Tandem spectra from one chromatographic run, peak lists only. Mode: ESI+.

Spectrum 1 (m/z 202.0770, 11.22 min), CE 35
(73.018,4%) | (84.957,3%) | (154.031,3%) | (159.990,3%) | (202.077,100%)

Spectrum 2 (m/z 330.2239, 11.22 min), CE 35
(70.065,18%) | (72.080,30%) | (89.897,13%) | (98.984,46%) | (107.111,15%) | (129.102,39%) | (150.198,14%) | (200.871,15%) | (313.198,21%) | (330.224,100%)

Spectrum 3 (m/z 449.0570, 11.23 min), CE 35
(140.942,16%) | (157.028,18%) | (175.866,16%) | (234.987,18%) | (258.050,16%) | (276.316,17%) | (301.019,25%) | (329.014,100%)

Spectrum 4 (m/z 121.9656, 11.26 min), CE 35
(69.879,100%) | (94.065,95%) | (100.889,96%)

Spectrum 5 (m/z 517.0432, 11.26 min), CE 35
(83.005,18%) | (117.945,14%) | (226.015,14%) | (260.965,34%) | (318.789,16%) | (350.996,100%) | (384.184,15%)

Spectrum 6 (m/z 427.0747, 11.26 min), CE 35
(100.998,14%) | (106.125,13%) | (146.060,14%) | (170.995,23%) | (201.006,16%) | (261.027,100%) | (279.038,60%) | (321.048,45%) | (427.074,16%)

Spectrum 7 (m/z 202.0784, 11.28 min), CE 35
(53.573,3%) | (71.791,3%) | (77.444,2%) | (81.573,3%) | (81.582,2%) | (97.548,2%) | (111.293,3%) | (113.031,3%) | (141.196,3%) | (150.272,3%) | (153.925,3%) | (173.459,12%) | (202.077,100%)

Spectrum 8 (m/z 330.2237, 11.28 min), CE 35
(70.050,18%) | (79.921,18%) | (98.984,77%) | (129.102,25%) | (145.837,19%) | (163.087,22%) | (223.990,19%) | (330.223,100%)

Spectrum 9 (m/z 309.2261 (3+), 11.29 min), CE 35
(102.902,28%) | (106.509,29%) | (109.637,32%) | (114.112,33%) | (115.098,32%) | (135.242,43%) | (135.965,39%) | (137.202,38%) | (139.571,36%) | (147.344,59%) | (147.353,85%) | (147.362,100%) | (147.371,55%) | (166.451,41%) | (173.457,88%) | (173.465,83%) | (187.230,48%) | (242.853,46%) | (397.021,55%) | (406.493,58%) | (621.264,57%)

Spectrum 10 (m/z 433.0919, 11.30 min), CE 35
(89.059,5%) | (118.840,4%) | (270.914,5%) | (319.369,5%) | (344.765,4%) | (365.105,100%)

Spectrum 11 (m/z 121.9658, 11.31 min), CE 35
(57.980,88%) | (94.064,100%)

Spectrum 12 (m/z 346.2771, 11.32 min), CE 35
(68.074,21%) | (75.026,74%) | (80.929,23%) | (93.036,100%) | (105.093,19%) | (117.072,37%) | (147.975,22%) | (164.920,23%) | (304.229,91%) | (313.232,23%)

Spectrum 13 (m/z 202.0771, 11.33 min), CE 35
(57.975,3%) | (90.091,3%) | (107.025,3%) | (138.907,3%) | (181.061,3%) | (202.077,100%)

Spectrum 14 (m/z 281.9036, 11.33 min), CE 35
(57.896,52%) | (87.043,64%) | (90.976,100%) | (206.838,59%) | (229.091,53%) | (255.158,58%)

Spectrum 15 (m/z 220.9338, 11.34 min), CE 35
(58.065,50%) | (59.073,27%) | (90.976,100%) | (117.069,56%)

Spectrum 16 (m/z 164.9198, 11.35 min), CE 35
(51.082,87%) | (53.069,84%) | (96.100,100%) | (154.931,86%)

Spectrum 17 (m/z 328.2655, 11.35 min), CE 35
(89.059,32%) | (93.036,77%) | (98.984,100%) | (117.072,35%) | (131.078,18%) | (146.082,19%) | (164.909,22%) | (250.263,22%) | (283.174,25%)

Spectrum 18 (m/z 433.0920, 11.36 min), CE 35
(65.540,8%) | (71.338,7%) | (76.936,7%) | (133.085,10%) | (147.339,9%) | (147.347,12%) | (147.357,22%) | (147.366,15%) | (147.375,12%) | (147.383,8%) | (173.463,14%) | (245.527,8%) | (291.535,7%) | (297.406,7%) | (365.105,100%)

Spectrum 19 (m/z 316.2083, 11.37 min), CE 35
(101.071,45%) | (129.065,37%) | (158.981,27%) | (192.048,28%) | (271.112,26%) | (316.208,100%)

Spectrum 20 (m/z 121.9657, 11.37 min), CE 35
(79.075,100%) | (113.052,90%) | (115.879,100%)

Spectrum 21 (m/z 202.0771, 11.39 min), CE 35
(54.205,3%) | (57.269,3%) | (62.534,3%) | (73.795,3%) | (79.151,4%) | (83.414,3%) | (97.718,3%) | (143.809,4%) | (166.796,3%) | (173.458,10%) | (184.602,3%) | (202.077,100%)

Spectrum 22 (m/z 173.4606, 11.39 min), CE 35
(53.989,95%) | (76.042,98%) | (86.032,98%) | (109.075,94%) | (154.829,100%)

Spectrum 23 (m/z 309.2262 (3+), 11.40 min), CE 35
(94.297,26%) | (94.495,27%) | (99.658,28%) | (104.976,30%) | (105.404,31%) | (117.164,41%) | (126.111,33%) | (128.185,44%) | (131.983,42%) | (135.140,35%) | (147.293,40%) | (147.344,46%) | (147.354,70%) | (147.364,91%) | (147.373,52%) | (147.514,46%) | (158.829,44%) | (158.949,38%) | (160.132,68%) | (173.456,54%) | (173.464,100%) | (188.082,49%) | (197.502,51%) | (235.149,57%) | (291.108,48%) | (502.721,57%) | (590.795,48%)

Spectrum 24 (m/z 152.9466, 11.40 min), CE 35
(52.812,69%) | (58.308,68%) | (63.477,63%) | (66.344,69%) | (68.174,68%) | (69.912,66%) | (88.165,70%) | (108.044,100%) | (120.626,61%) | (143.236,71%)

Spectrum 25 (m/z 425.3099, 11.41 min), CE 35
(90.912,72%) | (90.976,100%) | (98.958,72%) | (105.119,69%) | (239.273,80%) | (249.277,78%) | (256.849,76%) | (278.868,78%) | (281.196,80%) | (291.835,76%) | (362.156,84%)

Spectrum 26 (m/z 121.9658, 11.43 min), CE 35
(65.077,57%) | (93.057,93%) | (94.064,100%)

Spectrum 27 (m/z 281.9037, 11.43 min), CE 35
(90.976,100%) | (186.873,73%) | (197.112,68%) | (207.250,77%)

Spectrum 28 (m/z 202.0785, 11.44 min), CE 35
(54.051,3%) | (77.089,3%) | (95.962,4%) | (162.105,3%) | (202.077,100%)

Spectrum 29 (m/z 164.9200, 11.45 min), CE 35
(71.035,98%) | (76.962,88%) | (94.091,100%) | (107.942,99%)

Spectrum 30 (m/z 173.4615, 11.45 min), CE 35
(67.184,38%) | (70.263,41%) | (72.207,37%) | (78.611,35%) | (80.038,35%) | (83.095,36%) | (110.195,33%) | (120.889,36%) | (136.467,41%) | (150.408,38%) | (173.465,100%)

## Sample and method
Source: Homo sapiens
Mass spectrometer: Obitrap ID-X Tribrid
This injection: decomposition stage: Fresh; time: 2-10 days (fresh, pre-placement); clinical group: deceased body donor; method: HILIC, positive ESI, metabolomics; material: tibial bone
Data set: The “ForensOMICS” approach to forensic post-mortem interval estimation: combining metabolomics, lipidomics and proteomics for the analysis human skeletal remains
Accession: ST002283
